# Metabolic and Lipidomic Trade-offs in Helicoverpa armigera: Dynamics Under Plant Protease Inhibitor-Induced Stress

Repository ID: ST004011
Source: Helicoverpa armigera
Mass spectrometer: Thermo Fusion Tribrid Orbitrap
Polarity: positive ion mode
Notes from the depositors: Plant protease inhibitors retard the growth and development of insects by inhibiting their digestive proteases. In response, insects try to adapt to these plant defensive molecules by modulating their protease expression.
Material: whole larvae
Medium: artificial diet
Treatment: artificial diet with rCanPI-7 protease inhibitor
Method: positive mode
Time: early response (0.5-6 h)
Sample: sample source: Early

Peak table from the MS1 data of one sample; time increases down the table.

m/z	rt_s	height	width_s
787.559	614	1.5e5	9
965.706	614	1.5e5	11
299.258	614	1.3e5	13
620.509	614	1.1e5	11
698.499	614	1.1e5	9
601.459	614	9.0e4	8
311.185	614	6.6e4	20
820.508	616	4.2e5	9
699.543	616	2.7e5	9
617.476	616	1.4e5	13
723.542	616	1.0e5	13
261.221	616	8.8e4	17
263.237	616	6.5e4	21
532.436	618	4.2e5	9
530.455	618	2.6e5	6
606.509	618	2.5e5	11
614.484	618	2.3e5	11
484.378	618	1.9e5	9
810.529	618	1.8e5	8
622.541	618	1.0e5	11
963.690	618	8.9e4	13
647.512	620	1.2e6	15
608.525	620	1.0e6	7
573.449	620	9.3e5	7
626.536	620	9.2e5	7
591.499	620	8.0e5	7
784.586	620	5.8e5	13
654.567	620	3.4e5	9
600.520	620	3.1e5	9
743.569	620	2.6e5	11
681.495	620	2.2e5	9
787.604	620	1.9e5	15
445.367	620	1.8e5	9
692.522	620	1.4e5	9
487.378	622	9.7e5	11
727.576	622	9.7e5	18
277.216	622	8.5e5	7
490.462	622	7.8e5	7
866.576	622	5.7e5	9
958.735	622	3.3e5	13
653.556	622	3.2e5	7
718.538	622	2.3e5	6
472.378	622	1.8e5	7
638.535	622	1.2e5	9
677.524	626	1.1e6	12
728.578	626	9.7e5	18
203.086	626	9.1e5	7
790.118	632	8.4e5	14
777.111	634	8.3e5	10
784.618	639	8.8e5	10
537.488	641	6.4e5	14
782.674	641	5.7e5	10
782.455	641	4.5e5	16
580.503	641	4.1e5	16
338.342	641	3.8e5	33
555.498	641	3.7e5	18
472.378	641	2.7e5	10
577.519	644	4.4e5	16
1197.830	644	4.4e5	11
1183.329	644	3.3e5	16
575.465	644	2.7e5	16
601.481	646	1.2e6	9
617.515	646	1.2e6	12
683.511	646	1.1e6	12
718.538	646	6.6e5	17
589.483	646	6.4e5	11
571.513	646	6.2e5	23
277.216	646	5.6e5	26
369.352	646	5.5e5	12
1182.827	646	5.4e5	12
635.524	646	4.9e5	16
762.528	646	4.7e5	18
1186.350	646	4.5e5	14
631.491	646	4.5e5	7
553.483	646	4.3e5	23
464.143	646	4.2e5	24
1154.830	646	3.6e5	12
469.368	648	1.1e6	14
700.572	648	1.1e6	12
885.546	648	8.0e5	16
801.548	648	7.2e5	9
598.542	648	7.2e5	16
723.541	648	6.8e5	18
960.749	648	6.5e5	16
533.473	648	6.1e5	7
297.242	648	3.7e5	28
721.587	650	1.1e6	10
792.574	650	1.1e6	12
540.560	650	1.1e6	12
603.496	650	1.1e6	9
573.449	650	1.0e6	9
826.606	650	9.7e5	33
691.576	650	8.5e5	11
574.481	650	8.2e5	7
604.538	650	5.4e5	18
874.583	650	5.3e5	12
802.596	650	4.9e5	5
777.111	650	4.6e5	9
504.478	650	4.1e5	11
591.499	650	3.2e5	14
722.556	650	2.6e5	9
544.458	650	2.2e5	10
673.529	651	4.9e5	16
580.492	651	4.3e5	10
559.472	651	3.7e5	18
581.514	653	1.0e6	16
760.487	653	5.6e5	7
540.555	653	3.3e5	12
958.734	653	2.5e5	14
319.284	653	2.0e5	11
593.514	655	9.9e5	14
567.499	655	5.9e5	11
427.251	655	5.7e5	11
604.370	655	5.5e5	9
691.540	655	4.8e5	16
584.525	655	3.9e5	11
587.343	655	3.5e5	10
549.488	655	2.8e5	11
715.560	655	2.7e5	7
787.586	655	2.2e5	9
610.541	657	1.2e6	12
804.612	657	1.1e6	14
703.611	657	9.2e5	12
716.475	657	4.1e5	11
750.544	657	4.1e5	16
742.578	658	1.1e6	10
293.211	658	2.0e5	11
513.508	658	1.9e5	14
663.545	660	9.7e5	12
754.536	660	4.8e5	14
607.392	660	3.0e5	9
601.519	664	1.2e6	15
628.551	664	1.1e6	15
429.373	664	7.6e5	17
576.498	664	5.4e5	7
430.381	664	4.4e5	7
445.367	664	4.2e5	13
770.063	665	6.2e5	17
202.078	665	6.0e5	19
704.522	667	5.4e5	20
740.546	669	4.4e5	13
865.579	670	5.0e5	20
1162.353	672	7.8e5	26
536.504	672	6.6e5	19
424.451	672	4.6e5	7
798.609	674	1.2e6	14
784.507	674	1.0e6	20
784.677	674	5.9e5	27
554.515	674	4.1e5	19
1187.868	675	1.2e6	15
778.109	675	9.1e5	20
791.144	675	8.7e5	19
708.577	675	5.0e5	17
764.805	675	4.9e5	27
779.098	675	4.4e5	20
579.499	677	7.6e5	32
565.483	677	5.6e5	17
1198.356	677	5.1e5	10
542.542	677	2.4e5	15
1185.348	679	8.4e5	19
1161.350	679	6.8e5	19
591.499	679	5.5e5	22
792.159	679	5.3e5	20
605.551	679	4.1e5	12
752.522	679	3.9e5	9
796.527	679	3.0e5	32
594.509	681	8.3e5	17
883.611	681	8.0e5	22
1188.369	681	6.8e5	17
1186.352	681	5.5e5	17
784.484	681	4.0e5	22
793.558	682	9.7e5	12
598.541	682	8.8e5	12
738.590	682	7.2e5	14
874.556	682	5.6e5	19
584.526	684	6.0e5	12
822.540	684	5.4e5	24
745.602	684	5.4e5	17
677.559	684	4.1e5	7
692.522	684	3.8e5	8
309.242	684	3.3e5	14
620.525	684	2.9e5	17
702.544	686	5.7e5	12
832.583	686	5.6e5	14
828.624	686	5.3e5	17
755.605	686	3.1e5	14
918.741	686	2.6e5	10
471.383	687	1.2e6	24
556.530	687	6.9e5	17
769.584	687	4.4e5	14
587.465	687	2.6e5	10
735.602	687	2.5e5	12
560.502	689	9.8e5	7
944.756	689	7.8e5	14
790.559	689	7.4e5	17
739.574	689	4.9e5	9
535.472	689	2.2e5	10
640.625	691	9.6e5	14
711.541	691	9.1e5	7
532.509	691	9.1e5	15
